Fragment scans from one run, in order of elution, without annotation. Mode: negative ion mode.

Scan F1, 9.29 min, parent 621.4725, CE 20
strong (>30%): 562.5199
medium (5-30%): 59.0137
weak (<5%): 261.2219 308.2935

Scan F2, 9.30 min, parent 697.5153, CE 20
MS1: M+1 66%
strong (>30%): 281.2490 697.5150
medium (5-30%): 59.0157 279.2295 282.2524 405.9465 433.2735 496.2243
weak (<5%): 111.9248 458.8019

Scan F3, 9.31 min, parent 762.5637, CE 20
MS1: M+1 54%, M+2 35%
strong (>30%): 762.5662
medium (5-30%): 726.5867
weak (<5%): 197.1123 316.3189 326.7568 391.8948 540.2048 598.0513 726.5244 742.5916

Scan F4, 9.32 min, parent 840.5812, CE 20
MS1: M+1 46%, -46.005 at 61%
strong (>30%): 112.9851 277.1837
medium (5-30%): 68.9958 110.9746 281.2441 427.2526 755.4957
weak (<5%): 173.1985 498.5951 758.5609

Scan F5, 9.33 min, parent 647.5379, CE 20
strong (>30%): 84.0112 85.0072
medium (5-30%): 64.0051 65.0014 83.0249
weak (<5%): 182.9402 196.0742 202.0903 260.0795 360.9681

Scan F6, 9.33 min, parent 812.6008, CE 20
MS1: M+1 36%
strong (>30%): 85.0069
medium (5-30%): 64.0050 65.0016 752.5865 772.5887
weak (<5%): 119.9021 281.2442 309.2758 437.2632 625.3709

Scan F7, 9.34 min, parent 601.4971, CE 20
strong (>30%): 99.0464 117.1001 188.0234 438.2656 461.2621 492.5153
medium (5-30%): 114.1191 266.7093 312.1671 435.7644

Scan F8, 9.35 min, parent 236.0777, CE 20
strong (>30%): 48.9754 63.9605 79.9384 126.1277 154.1133 177.0892 217.9047 219.9834 231.9854
medium (5-30%): 122.0900

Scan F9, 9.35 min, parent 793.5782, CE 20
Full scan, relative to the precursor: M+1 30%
strong (>30%): 719.5426
medium (5-30%): 255.2329 256.2361 264.9083 281.2492 669.2259 720.5424 744.5539 753.5954 793.5776

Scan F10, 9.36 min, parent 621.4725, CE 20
strong (>30%): 562.5206
medium (5-30%): 59.0139
weak (<5%): 308.2958

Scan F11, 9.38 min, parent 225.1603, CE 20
strong (>30%): 83.0499 136.0745 225.1571
medium (5-30%): 41.9985 99.8643 123.9013 166.9360 182.9402 194.0844 208.9750

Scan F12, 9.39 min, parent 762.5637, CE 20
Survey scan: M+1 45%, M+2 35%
strong (>30%): 762.5650
medium (5-30%): 83.0501 177.9920 196.9771 199.1323 368.3876 438.2414 627.4587 645.8159 743.7283

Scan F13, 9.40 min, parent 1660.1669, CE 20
strong (>30%): 141.0147 1660.1610
medium (5-30%): 149.6510 278.3370 393.5198 521.3913 625.9798 900.5882 1569.1887 1569.4086

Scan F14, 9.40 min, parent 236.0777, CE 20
strong (>30%): 79.9383 114.0374 132.0507 158.8118 161.1414 188.1119 218.0842
medium (5-30%): 165.0637 169.8535 218.1612

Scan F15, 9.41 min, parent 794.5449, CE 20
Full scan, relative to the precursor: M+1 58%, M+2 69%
strong (>30%): 744.5519 794.5468
medium (5-30%): 179.0544 273.8612 279.8581 343.8849 404.3750 445.1682 557.0527 745.5623

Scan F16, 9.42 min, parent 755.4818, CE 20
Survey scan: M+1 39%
strong (>30%): 673.4798 755.4835
medium (5-30%): 152.9965 255.2302 391.2233 409.2322 484.3362 492.6848 503.9169 674.4777

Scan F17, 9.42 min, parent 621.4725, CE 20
strong (>30%): 562.5203
medium (5-30%): 59.0137
weak (<5%): 308.2943 532.5076

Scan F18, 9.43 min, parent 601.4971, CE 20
strong (>30%): 74.0243 137.1655 237.0463 322.1823 340.0798 380.2329 457.3296 458.3779 570.6259 575.9952

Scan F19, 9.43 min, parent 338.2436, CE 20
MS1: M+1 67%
strong (>30%): 338.2434
medium (5-30%): 41.9973 78.9593 130.0874 137.1451 224.1763 226.1631 256.2360 268.0676 318.0093

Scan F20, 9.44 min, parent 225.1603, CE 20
strong (>30%): 73.9588 83.0503
medium (5-30%): 86.8839 170.2114 175.9118 207.1520
weak (<5%): 117.0968

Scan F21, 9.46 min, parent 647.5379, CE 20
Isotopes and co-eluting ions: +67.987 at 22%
strong (>30%): 84.0110 85.0069
medium (5-30%): 83.0250 492.3221
weak (<5%): 64.0036 158.9038 215.1479 230.8433 531.1402 567.5027

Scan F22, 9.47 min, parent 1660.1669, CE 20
strong (>30%): 141.0168 900.5934 1660.1678
medium (5-30%): 79.8761 158.7069 341.0757 511.6301 530.8124 755.2490 818.5906

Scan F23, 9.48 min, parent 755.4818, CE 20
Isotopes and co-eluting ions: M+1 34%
strong (>30%): 673.4812 755.4844
medium (5-30%): 190.9169 391.2248 410.2385 520.2649 638.0718 641.5704 657.1178 674.4860

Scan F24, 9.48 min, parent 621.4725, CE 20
strong (>30%): 562.5201
medium (5-30%): 59.0136
weak (<5%): 282.2791 529.4603

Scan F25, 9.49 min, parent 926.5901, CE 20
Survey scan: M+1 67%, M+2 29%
strong (>30%): 147.0060 167.0098
medium (5-30%): 84.0123 104.9952 128.0355 141.0175 166.0117 630.6839 911.4594 913.5691

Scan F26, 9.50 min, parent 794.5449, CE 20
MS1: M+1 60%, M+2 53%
strong (>30%): 744.5552
medium (5-30%): 89.0252 255.2339 281.2490 342.7578 617.5577 718.5360 720.5469 745.5494 794.5399

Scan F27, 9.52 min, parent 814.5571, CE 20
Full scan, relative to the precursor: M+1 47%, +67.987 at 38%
strong (>30%): 814.5570
medium (5-30%): 61.9423 152.9980 316.2880 389.1685 445.2685 548.0272 702.9282 727.5349 741.5930

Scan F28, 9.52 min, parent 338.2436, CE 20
strong (>30%): 338.2452
medium (5-30%): 41.9975 174.9684 256.2360 267.1571 316.8143
weak (<5%): 207.1463 215.8505 320.2281 321.2434

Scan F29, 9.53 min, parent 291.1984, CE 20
strong (>30%): 291.1991
medium (5-30%): 72.0229 74.9270 79.9569 96.0062
weak (<5%): 87.8974 219.2712 267.3001 272.9255

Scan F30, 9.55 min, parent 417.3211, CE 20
strong (>30%): 59.0138
medium (5-30%): 245.8952 268.0613 277.7922 299.9497 379.1768
weak (<5%): 41.0034 77.9343 164.8600 267.1486

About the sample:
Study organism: Mesocricetus auratus
Mass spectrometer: Agilent 6545 QTOF
Preparation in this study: Right brain hemisphere snap-frozen, lipids extracted at CEMBIO; reversed-phase UHPLC (Poroshell 120 EC-C18) with Agilent 6545 QTOF-MS, positive and negative ESI, iterative MS/MS.
Study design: Untargeted lipidomics of Syrian hamster brain across hibernation stages: torpor, arousal and euthermic control. The study uses iterative MS/MS to annotate brain lipids and re-identify a methylated lysophosphatidic acid that increases in torpor.
This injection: chromatography: Reversed phase; Agilent InfinityLab Poroshell 120 EC-C18 (100 x 3mm,2.7um); material: Brain
Project: Advanced Lipidomics Using UHPLC-ESI-QTOF-MS/MS Reveals Novel Lipids in Hibernating Syrian Hamsters
